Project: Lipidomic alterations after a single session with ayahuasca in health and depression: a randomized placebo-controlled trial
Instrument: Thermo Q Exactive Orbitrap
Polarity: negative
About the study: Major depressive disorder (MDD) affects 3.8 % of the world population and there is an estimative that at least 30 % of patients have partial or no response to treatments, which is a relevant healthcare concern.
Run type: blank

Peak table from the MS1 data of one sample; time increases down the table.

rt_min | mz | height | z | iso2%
5.89 | 424.8564 | 6.7e4 | - | -
5.90 | 216.9173 | 1.5e5 | - | -
5.90 | 434.9321 | 1.2e5 | - | -
5.90 | 125.9000 | 1.0e5 | - | -
5.90 | 365.8889 | 1.0e5 | - | -
5.90 | 591.2795 | 7.6e4 | - | -
5.90 | 298.1569 | 6.5e4 | - | -
5.90 | 234.9287 | 6.4e4 | - | -
5.91 | 459.2603 | 8.3e4 | - | -
5.91 | 413.2208 | 7.8e4 | - | -
5.91 | 223.7980 | 7.4e4 | - | -
5.91 | 319.0337 | 7.0e4 | - | -
5.91 | 522.2385 | 6.9e4 | - | -
5.91 | 259.1555 | 6.7e4 | - | -
5.91 | 428.9150 | 6.5e4 | - | -
5.94 | 216.9944 | 2.7e5 | - | -
5.94 | 465.2798 | 1.0e5 | - | -
5.94 | 216.9859 | 7.2e4 | - | -
5.94 | 249.1497 | 6.1e4 | - | -
5.94 | 568.9485 | 5.8e4 | - | -
5.95 | 178.9632 | 1.1e5 | - | -
5.95 | 457.9984 | 7.8e4 | - | -
5.95 | 153.0921 | 7.4e4 | - | -
5.95 | 215.1653 | 7.0e4 | - | -
5.95 | 127.0765 | 5.9e4 | - | -
5.95 | 418.9134 | 5.9e4 | - | -
5.96 | 123.0564 | 6.9e4 | - | -
5.96 | 211.9314 | 6.7e4 | - | -
5.97 | 373.8975 | 1.6e5 | - | -
5.97 | 209.0044 | 7.9e4 | - | -
5.97 | 452.8725 | 6.1e4 | - | -
5.99 | 433.9552 | 9.2e4 | - | -
5.99 | 251.1483 | 8.5e4 | - | -
5.99 | 375.2935 | 8.5e4 | - | -
5.99 | 197.1182 | 7.0e4 | - | -
5.99 | 184.0979 | 7.0e4 | - | -
5.99 | 845.6104 | 6.3e4 | - | -
6.00 | 415.3068 | 2.0e5 | - | -
6.00 | 206.9804 | 7.7e4 | - | -
6.00 | 403.1971 | 5.8e4 | - | -
